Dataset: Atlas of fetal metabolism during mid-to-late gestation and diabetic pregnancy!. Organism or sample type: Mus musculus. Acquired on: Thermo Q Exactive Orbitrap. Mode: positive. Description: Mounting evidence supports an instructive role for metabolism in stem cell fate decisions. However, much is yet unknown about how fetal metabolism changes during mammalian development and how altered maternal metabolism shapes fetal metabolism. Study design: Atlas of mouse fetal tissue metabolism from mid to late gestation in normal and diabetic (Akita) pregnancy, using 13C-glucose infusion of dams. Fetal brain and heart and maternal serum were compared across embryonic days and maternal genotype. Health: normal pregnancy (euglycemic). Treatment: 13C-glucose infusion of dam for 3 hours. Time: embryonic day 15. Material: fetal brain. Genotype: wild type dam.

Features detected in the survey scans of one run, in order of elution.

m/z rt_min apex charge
185.1531 21.39 4.0e3 -
212.1255 21.45 4.6e4 -
216.0472 21.45 1.5e4 -
156.0022 21.45 1.1e4 -
143.0698 21.45 5.7e3 -
223.9534 21.45 5.5e3 -
206.1018 21.45 5.4e3 -
171.0532 21.45 3.9e3 -
212.0836 21.57 5.5e4 -
164.0241 21.57 6.4e3 -
220.1768 21.57 5.9e3 -
423.1810 21.57 5.4e3 -
331.9430 21.57 3.7e3 -
212.1288 21.62 6.9e4 1
124.0966 21.62 2.7e4 -
165.0669 21.62 1.4e4 -
125.0192 21.62 5.4e3 -
273.9589 21.68 6.2e4 -
403.9361 21.68 9.2e3 -
294.0240 21.68 9.0e3 -
124.0036 21.68 5.4e3 -
104.0823 21.68 4.5e3 -
447.3448 21.68 4.5e3 -
355.9450 21.68 4.2e3 -
204.1590 21.68 4.1e3 -
222.9455 21.74 7.9e3 -
347.9800 21.74 5.5e3 -
294.0549 21.74 4.2e3 -
141.1018 21.74 4.1e3 -
384.2192 21.74 3.9e3 -
198.0004 21.79 3.4e4 -
196.9662 21.79 1.1e4 -
203.0058 21.79 6.8e3 -
281.9694 21.79 5.9e3 -
240.9175 21.79 3.9e3 -
359.9205 21.85 9.2e3 -
212.1397 21.85 8.5e3 -
260.9965 21.85 8.0e3 -
256.9823 21.85 7.7e3 -
118.0055 21.85 6.0e3 -
134.0807 21.85 5.6e3 -
151.0861 21.85 4.6e3 -
298.9207 21.85 4.1e3 -
212.0144 21.91 5.1e4 1
251.9771 21.91 2.3e4 -
199.9953 21.91 1.7e4 -
168.0432 21.91 1.3e4 -
102.0131 21.91 8.2e3 -
174.0128 21.91 7.0e3 -
223.0497 21.91 6.3e3 -
100.0244 21.91 5.5e3 -
118.0523 21.91 5.1e3 -
258.9277 21.91 4.7e3 -
375.9009 21.91 4.4e3 -
200.9501 21.91 4.1e3 -
212.1784 21.97 4.7e4 -
142.0514 21.97 5.7e3 -
112.0756 21.97 4.6e3 -
206.1383 21.97 4.5e3 -
96.0238 21.97 4.1e3 -
198.0964 22.03 1.2e4 -
259.9618 22.03 5.2e3 -
288.1945 22.03 4.6e3 -
197.0163 22.08 8.2e4 -
212.1261 22.08 7.4e4 -
274.9928 22.08 2.9e4 -
166.0639 22.08 1.9e4 -
163.0323 22.08 1.6e4 -
162.0448 22.08 1.5e4 -
277.9564 22.08 1.3e4 -
212.0727 22.08 1.2e4 -
437.9230 22.08 8.3e3 -
155.9897 22.08 6.8e3 -
450.0087 22.08 6.2e3 -
458.8837 22.08 5.3e3 -
382.1986 22.08 5.2e3 -
415.9141 22.08 5.2e3 -
217.0061 22.08 5.0e3 -
341.9365 22.08 4.9e3 -
253.1464 22.08 4.7e3 -
207.0722 22.08 4.3e3 -
262.1233 22.08 4.1e3 -
180.0438 22.14 3.1e4 -
121.0187 22.14 2.9e4 -
215.9728 22.14 1.3e4 -
213.0637 22.14 4.9e3 -
284.9867 22.14 4.9e3 -
299.9550 22.14 4.8e3 -
250.9932 22.20 3.6e4 -
233.9668 22.20 1.8e4 -
212.1201 22.20 8.6e3 -
219.9704 22.20 7.0e3 -
282.9240 22.20 6.8e3 -
419.8903 22.20 5.5e3 -
112.0505 22.20 4.0e3 -
251.9925 22.20 4.0e3 -
173.0164 22.25 3.0e4 -
375.9237 22.25 6.1e3 -
271.0892 22.25 5.0e3 -
169.0854 22.25 4.6e3 -
159.1012 22.25 4.3e3 -
342.2008 22.25 4.1e3 -
119.0394 22.31 1.3e5 -
182.0231 22.31 6.5e4 -
212.0627 22.31 5.3e4 -
195.9822 22.31 3.5e4 -
174.0004 22.31 2.7e4 -
163.0289 22.31 2.4e4 -
269.0034 22.31 1.8e4 -
300.9219 22.31 1.4e4 -
139.0289 22.31 1.4e4 -
95.0398 22.31 1.3e4 -
167.0462 22.31 1.0e4 -
199.9793 22.31 9.9e3 -
274.9583 22.31 7.7e3 -
325.9592 22.31 7.0e3 -
138.0701 22.31 6.9e3 -
143.0480 22.31 6.9e3 -
188.0238 22.31 6.6e3 -
218.9835 22.31 5.8e3 -
191.0269 22.31 5.3e3 -
198.0160 22.31 5.0e3 -
260.9422 22.31 4.9e3 -
316.9898 22.31 4.7e3 -
117.0909 22.31 4.5e3 -
239.9311 22.31 3.6e3 -
282.9719 22.37 1.2e4 -
200.9314 22.37 7.4e3 -
203.9930 22.37 6.5e3 -
224.0748 22.37 6.2e3 -
360.9008 22.37 5.9e3 -
123.0069 22.37 5.6e3 -
138.0545 22.37 3.9e3 -
212.0576 22.42 4.1e4 -
205.1177 22.42 4.5e3 -
140.0207 22.48 6.6e3 -
300.2004 22.48 6.0e3 -
179.0099 22.48 4.9e3 -
195.9765 22.54 1.6e4 -
212.1142 22.54 1.5e4 -
419.9135 22.54 7.2e3 -
240.9971 22.54 5.8e3 -
180.0860 22.54 5.7e3 -
100.0394 22.54 3.5e3 -
166.0457 22.59 8.0e4 -
141.0504 22.59 4.6e4 -
159.0071 22.59 7.6e3 -
116.0018 22.59 6.8e3 -
143.0298 22.59 6.8e3 -
183.0974 22.59 5.9e3 -
82.0141 22.59 5.4e3 -
139.0175 22.65 1.4e5 -
137.9834 22.65 4.9e4 -
186.9435 22.65 4.7e4 -
202.9210 22.65 4.7e4 -
135.0663 22.65 4.3e4 -
120.9721 22.65 4.3e4 -
122.0061 22.65 4.0e4 -
97.9915 22.65 3.8e4 -
162.9285 22.65 3.6e4 -
203.9551 22.65 3.0e4 -
136.9494 22.65 2.2e4 -
291.0673 22.65 1.9e4 -
140.9967 22.65 1.9e4 -
290.0334 22.65 1.7e4 -
96.9575 22.65 1.5e4 -
157.0280 22.65 1.3e4 -
239.9632 22.65 1.3e4 -
125.0376 22.65 1.1e4 -
261.9449 22.65 8.1e3 -
304.9356 22.65 7.7e3 -
182.0283 22.65 6.2e3 -
128.9532 22.71 9.0e4 -
274.0558 22.71 2.4e4 -
275.0898 22.71 2.1e4 -
268.8923 22.71 1.3e4 -
356.0044 22.71 1.0e4 -
212.1287 22.76 6.6e4 -
212.1027 22.76 4.6e4 -
212.0327 22.76 1.6e4 -
173.1279 22.76 1.5e4 -
126.0523 22.76 1.3e4 -
166.9744 22.76 1.3e4 -
202.0679 22.76 1.2e4 -
296.0501 22.76 9.9e3 -
212.0605 22.82 8.1e4 -
212.0838 22.82 7.0e4 -
214.0983 22.82 6.9e4 -
212.1049 22.82 6.5e4 -
304.2469 22.82 4.7e4 -
351.9358 22.82 4.4e4 -
213.0936 22.82 4.3e4 -
346.9804 22.82 3.7e4 -
256.0579 22.82 3.7e4 -
212.1079 22.82 2.6e4 -
374.9017 22.82 2.6e4 -
370.2320 22.82 2.4e4 -
196.0798 22.82 2.4e4 -
378.8990 22.82 2.4e4 -
306.2988 22.82 2.2e4 -
212.0741 22.82 2.0e4 -
394.3511 22.82 1.9e4 -
353.2053 22.82 1.9e4 -
438.3767 22.82 1.7e4 -
452.8793 22.82 1.6e4 -
217.1788 22.82 1.5e4 -
299.2569 22.82 1.4e4 -
408.3668 22.82 1.4e4 -
243.1368 22.82 1.4e4 -
482.4029 22.82 1.3e4 -
293.2210 22.82 1.2e4 -
380.3355 22.82 1.1e4 -
421.1717 22.82 1.1e4 -
267.1706 22.82 1.0e4 -
344.0331 22.82 1.0e4 -
336.3090 22.82 9.3e3 -
290.2677 22.87 1.7e5 1
149.0229 22.87 1.7e5 1
447.9126 22.87 1.1e5 -
432.2362 22.87 1.1e5 1
278.2103 22.87 9.7e4 -
449.9099 22.87 9.2e4 -
432.8834 22.87 7.2e4 -
415.2097 22.87 7.2e4 1
212.0859 22.87 6.8e4 -
205.0853 22.87 6.0e4 -
212.1756 22.87 5.8e4 -
329.0036 22.87 5.6e4 -
212.0140 22.87 5.3e4 -
295.2368 22.87 5.2e4 -
332.2780 22.87 4.5e4 -
451.9068 22.87 4.3e4 -
190.0492 22.87 4.3e4 -
405.1979 22.87 4.1e4 -
258.2417 22.87 3.9e4 -
315.2516 22.87 3.9e4 -
288.2521 22.87 3.6e4 -
215.0933 22.87 3.5e4 -
258.2053 22.87 3.4e4 -
223.0956 22.87 3.4e4 -
330.2159 22.87 3.1e4 -
318.2989 22.87 3.1e4 -
353.2646 22.87 2.6e4 -
222.1481 22.87 2.6e4 -
267.2053 22.87 2.5e4 -
375.9358 22.87 2.5e4 -
212.0528 22.87 2.3e4 -
186.1483 22.87 2.2e4 -
350.3249 22.87 2.2e4 -
216.1951 22.87 2.1e4 -
219.0980 22.87 2.1e4 -
381.2957 22.87 2.1e4 -
177.1267 22.87 1.9e4 -
161.0955 22.87 1.9e4 -
262.2368 22.87 1.8e4 -
400.8860 22.87 1.8e4 -
313.1887 22.87 1.8e4 -
249.1845 22.87 1.8e4 -
331.0007 22.87 1.7e4 -
212.1167 22.87 1.7e4 -
242.2103 22.87 1.7e4 -
335.1562 22.87 1.7e4 -
310.1998 22.87 1.7e4 -
328.2004 22.87 1.7e4 -
286.2731 22.87 1.7e4 -
227.1995 22.87 1.7e4 -
313.9819 22.87 1.6e4 -
316.2832 22.87 1.6e4 -
376.3403 22.87 1.5e4 -
268.1896 22.87 1.5e4 -
545.9966 22.87 1.5e4 -
230.2103 22.87 1.5e4 -
257.2211 22.87 1.4e4 -
184.1327 22.87 1.3e4 -
283.2618 22.87 1.2e4 -
246.1953 22.87 1.2e4 -
264.2522 22.87 1.2e4 -
380.2994 22.87 1.1e4 -
311.9436 22.87 1.1e4 -
270.2416 22.87 1.1e4 -
147.0799 22.87 1.1e4 -
237.1843 22.87 1.1e4 -
241.2154 22.87 1.1e4 -
294.2052 22.87 1.1e4 -
209.1893 22.87 1.0e4 -
399.2489 22.87 1.0e4 -
287.2207 22.87 1.0e4 -
364.3405 22.87 1.0e4 -
179.1060 22.87 9.9e3 -
316.1868 22.87 9.2e3 -
327.2052 22.87 7.3e3 -
400.2425 22.93 1.9e5 1
238.1792 22.93 1.1e5 1
250.1792 22.93 9.5e4 1
430.8863 22.93 8.7e4 -
383.2159 22.93 8.4e4 1
158.1534 22.93 7.4e4 -
330.1685 22.93 6.4e4 1
445.9158 22.93 5.9e4 -
212.0105 22.93 5.4e4 -
272.2573 22.93 5.3e4 -
200.1639 22.93 4.5e4 -
428.8893 22.93 4.4e4 -
214.1793 22.93 4.3e4 -
224.2001 22.93 3.5e4 -
406.2206 22.93 3.3e4 -
244.2260 22.93 3.2e4 -
231.1155 22.93 3.2e4 -
300.2884 22.93 3.0e4 -
434.8801 22.93 3.0e4 -
256.2259 22.93 2.9e4 -
211.1687 22.93 2.7e4 -
297.1585 22.93 2.4e4 -
423.2472 22.93 2.4e4 -
227.2110 22.93 2.3e4 -
680.4775 22.93 2.1e4 1
226.1791 22.93 2.0e4 -
261.1585 22.93 2.0e4 -
166.0858 22.93 1.9e4 -
198.1848 22.93 1.9e4 -
355.3666 22.93 1.8e4 -
251.1747 22.93 1.7e4 -
230.1168 22.93 1.6e4 -
370.9805 22.93 1.6e4 -
193.1580 22.93 1.6e4 -
144.1379 22.93 1.6e4 -
286.2000 22.93 1.6e4 -
91.0546 22.93 1.6e4 -
255.2310 22.93 1.5e4 -
284.1956 22.93 1.5e4 -
327.0764 22.93 1.5e4 -
318.9373 22.93 1.5e4 -
174.1484 22.93 1.4e4 -
236.1632 22.93 1.4e4 -
240.1950 22.93 1.4e4 -
336.3246 22.93 1.3e4 -
373.9435 22.93 1.3e4 -
213.1841 22.93 1.3e4 -
453.9012 22.93 1.2e4 -
208.1687 22.93 1.2e4 -
201.1844 22.93 1.1e4 -
234.1844 22.93 1.1e4 -
270.2783 22.93 1.1e4 -
232.1898 22.93 1.1e4 -
223.1685 22.93 1.1e4 -
251.1267 22.93 1.0e4 -
280.2622 22.93 9.9e3 -
247.2262 22.93 9.4e3 -
265.1900 22.93 9.1e3 -
541.0411 22.93 9.0e3 -
242.1741 22.93 7.1e3 -
338.3401 22.98 1.6e5 1
249.1951 22.98 1.3e5 1
117.0698 22.98 9.6e4 -
256.2624 22.98 9.5e4 1
212.1258 22.98 6.5e4 -
200.2003 22.98 4.5e4 -
172.1690 22.98 4.3e4 -
220.1687 22.98 4.2e4 -
186.1847 22.98 3.0e4 -
225.1951 22.98 2.5e4 -
214.2159 22.98 2.1e4 -
212.1359 22.98 2.0e4 -
242.2467 22.98 2.0e4 -
223.1796 22.98 1.9e4 -
194.1533 22.98 1.9e4 -
241.0848 22.98 1.8e4 -
162.1119 22.98 1.8e4 -
396.9142 22.98 1.7e4 -
240.1698 22.98 1.7e4 -
336.1790 22.98 1.4e4 -
222.1842 22.98 1.3e4 -
284.2936 22.98 1.3e4 -
95.0606 22.98 1.3e4 -
388.2098 22.98 1.2e4 -
91.0538 22.98 1.2e4 -
154.1221 22.98 1.2e4 -
253.1900 22.98 1.2e4 -
182.1169 22.98 1.1e4 -
163.0748 22.98 1.1e4 -
170.1535 22.98 1.1e4 -
146.1171 22.98 1.0e4 -
269.1845 22.98 1.0e4 -
168.1377 22.98 1.0e4 -
221.0162 22.98 9.7e3 -
204.1590 22.98 8.8e3 -
119.0854 22.98 8.8e3 -
185.1278 22.98 7.1e3 -
171.1199 22.98 7.0e3 -
236.0727 23.03 6.9e4 -
169.1330 23.03 5.7e4 -
112.0869 23.03 5.5e4 -
212.0635 23.03 5.4e4 -
210.1847 23.03 5.0e4 -
188.9571 23.03 4.4e4 -
190.9567 23.03 4.1e4 -
151.0861 23.03 3.1e4 -
212.1733 23.03 3.0e4 -
181.1328 23.03 2.9e4 -
180.1013 23.03 2.7e4 -
